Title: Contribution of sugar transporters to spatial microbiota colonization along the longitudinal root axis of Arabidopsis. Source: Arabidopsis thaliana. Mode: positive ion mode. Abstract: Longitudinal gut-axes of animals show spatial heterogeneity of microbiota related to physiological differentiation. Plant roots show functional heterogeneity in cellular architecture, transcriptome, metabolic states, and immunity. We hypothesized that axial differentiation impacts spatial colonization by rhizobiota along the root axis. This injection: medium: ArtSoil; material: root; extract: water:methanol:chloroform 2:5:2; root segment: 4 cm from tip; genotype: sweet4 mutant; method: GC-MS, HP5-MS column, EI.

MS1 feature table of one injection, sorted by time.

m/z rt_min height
415.0 12.50 4.1e3
222.0 12.50 3.7e3
283.0 12.50 2.2e3
281.0 12.50 1.0e4
401.0 12.50 8.6e3
267.0 12.50 2.9e3
223.0 12.50 2.2e3
245.1 12.50 6.5e3
231.1 12.50 2.6e3
157.0 12.51 1.9e3
189.0 12.51 1.8e3
205.0 12.55 2.0e3
217.1 12.55 3.9e3
243.0 12.55 1.9e3
191.0 12.58 2.7e3
307.1 12.63 4.1e3
275.1 12.63 1.8e3
171.0 12.66 2.0e3
130.0 12.67 1.0e4
72.1 12.67 6.3e3
114.0 12.67 6.3e3
169.0 12.67 3.3e3
363.1 12.67 3.0e3
86.0 12.67 2.7e3
61.0 12.67 2.4e3
66.9 12.67 1.9e3
133.0 12.67 1.7e4
258.1 12.67 1.6e4
159.0 12.67 1.4e4
115.1 12.67 9.8e3
215.1 12.67 8.7e3
348.2 12.67 7.6e3
243.1 12.67 7.2e3
118.0 12.67 7.0e3
219.1 12.67 6.6e3
204.1 12.67 6.3e3
128.0 12.67 5.9e3
172.1 12.67 5.7e3
144.0 12.67 4.7e3
129.0 12.67 4.3e3
102.0 12.67 4.2e3
246.1 12.67 4.1e3
84.0 12.67 3.5e3
335.1 12.67 3.1e3
244.0 12.67 3.0e3
125.0 12.67 2.9e3
221.1 12.67 2.7e3
205.0 12.67 2.6e3
229.1 12.67 2.2e3
98.0 12.67 2.1e3
173.0 12.67 2.0e3
135.0 12.67 2.0e3
199.0 12.67 1.9e3
213.1 12.67 1.2e4
103.0 12.67 9.9e3
217.1 12.67 9.5e3
333.1 12.67 7.7e3
203.0 12.67 6.6e3
216.0 12.67 6.6e3
245.1 12.67 5.3e3
214.1 12.67 4.3e3
101.0 12.67 4.1e3
191.0 12.67 3.4e3
316.1 12.67 3.4e3
174.0 12.67 2.8e3
220.0 12.67 2.6e3
119.0 12.67 2.4e3
154.0 12.67 2.0e3
347.1 12.67 1.9e3
104.0 12.67 1.9e3
271.0 12.68 5.1e3
305.1 12.68 5.0e3
307.1 12.68 3.8e3
408.2 12.68 3.3e3
306.1 12.68 2.0e3
336.1 12.68 2.8e3
247.0 12.68 1.8e3
451.0 12.69 2.6e3
174.0 12.75 4.5e3
231.0 12.78 1.7e3
197.1 12.79 2.9e3
155.0 12.79 2.2e3
212.1 12.79 1.9e3
277.1 12.82 2.5e3
103.0 12.82 1.7e4
233.0 12.82 2.1e3
307.1 12.82 1.3e4
189.1 12.82 5.0e3
160.0 12.82 2.8e3
89.0 12.82 2.2e3
205.1 12.83 3.6e3
169.0 12.83 2.0e3
187.0 12.83 3.0e3
303.1 12.83 2.3e3
204.1 12.84 5.9e3
61.0 12.86 2.3e3
172.0 12.86 2.3e3
157.1 12.86 8.7e3
84.0 12.86 8.5e3
90.1 12.86 7.5e3
83.1 12.86 7.4e3
158.0 12.86 5.9e3
275.1 12.86 4.1e3
139.0 12.86 2.9e3
142.0 12.86 2.2e3
229.1 12.86 5.8e3
140.0 12.86 2.2e3
258.0 12.86 2.1e3
257.0 12.86 2.1e3
186.0 12.86 1.7e3
230.1 12.87 3.0e3
243.1 12.87 1.9e3
220.0 12.87 3.5e3
181.0 12.89 2.8e3
166.0 12.90 3.9e3
224.1 12.90 2.7e3
255.1 12.90 2.4e3
128.0 12.90 8.8e3
116.1 12.90 7.3e3
232.1 12.90 3.1e3
109.0 12.90 2.7e3
98.0 12.90 2.6e3
183.0 12.90 1.9e3
85.0 12.90 6.1e3
110.0 12.90 2.5e3
188.0 12.90 1.9e3
216.0 12.90 1.9e3
261.1 12.91 1.9e3
211.0 12.91 1.7e3
292.2 12.91 1.2e4
221.1 12.91 5.4e3
165.0 12.91 2.4e3
129.0 12.91 9.8e3
288.1 12.91 3.7e3
145.0 12.91 3.5e3
306.1 12.92 3.5e3
219.1 12.92 2.0e3
307.0 12.92 1.9e3
244.0 12.92 1.7e3
275.2 12.92 7.3e3
272.1 12.92 1.8e3
171.0 12.93 1.8e3
66.9 12.96 2.3e3
83.1 12.96 3.6e3
137.0 12.96 2.9e3
180.1 12.96 2.7e3
82.1 12.96 2.3e3
111.1 12.96 2.2e3
97.1 12.96 1.7e4
160.1 12.96 8.1e3
231.1 12.96 6.2e3
189.0 12.96 5.2e3
99.1 12.96 4.6e3
123.1 12.96 3.4e3
98.0 12.96 2.7e3
179.1 12.96 2.4e3
161.0 12.96 2.1e3
305.0 12.96 2.1e3
81.0 12.96 2.1e3
257.0 12.96 2.1e3
230.1 12.97 6.5e3
128.0 12.97 4.5e3
321.1 12.97 4.0e3
258.1 12.97 2.7e3
143.0 12.97 2.5e3
109.0 12.97 2.0e3
154.0 12.97 1.7e3
102.0 12.97 6.2e3
362.2 12.97 5.9e3
142.0 12.97 2.6e3
232.0 12.97 2.5e3
96.0 12.97 2.3e3
144.0 12.97 2.2e3
245.1 12.98 3.3e3
255.0 12.99 3.7e3
259.0 12.99 2.1e3
345.1 12.99 4.7e3
346.1 12.99 1.9e3
319.1 13.00 3.4e3
307.1 13.01 3.9e3
86.1 13.02 1.6e4
84.1 13.02 1.3e4
72.1 13.02 1.2e4
98.1 13.02 1.2e4
70.1 13.02 9.1e3
139.0 13.02 8.5e3
224.0 13.02 8.3e3
236.0 13.02 7.7e3
252.1 13.02 6.9e3
112.1 13.02 5.3e3
164.9 13.02 3.8e3
87.0 13.02 3.2e3
266.0 13.02 3.1e3
82.0 13.02 2.3e3
93.0 13.02 2.2e3
153.0 13.02 1.8e3
267.1 13.02 1.3e4
85.0 13.02 5.9e3
83.1 13.02 5.3e3
63.9 13.02 1.7e3
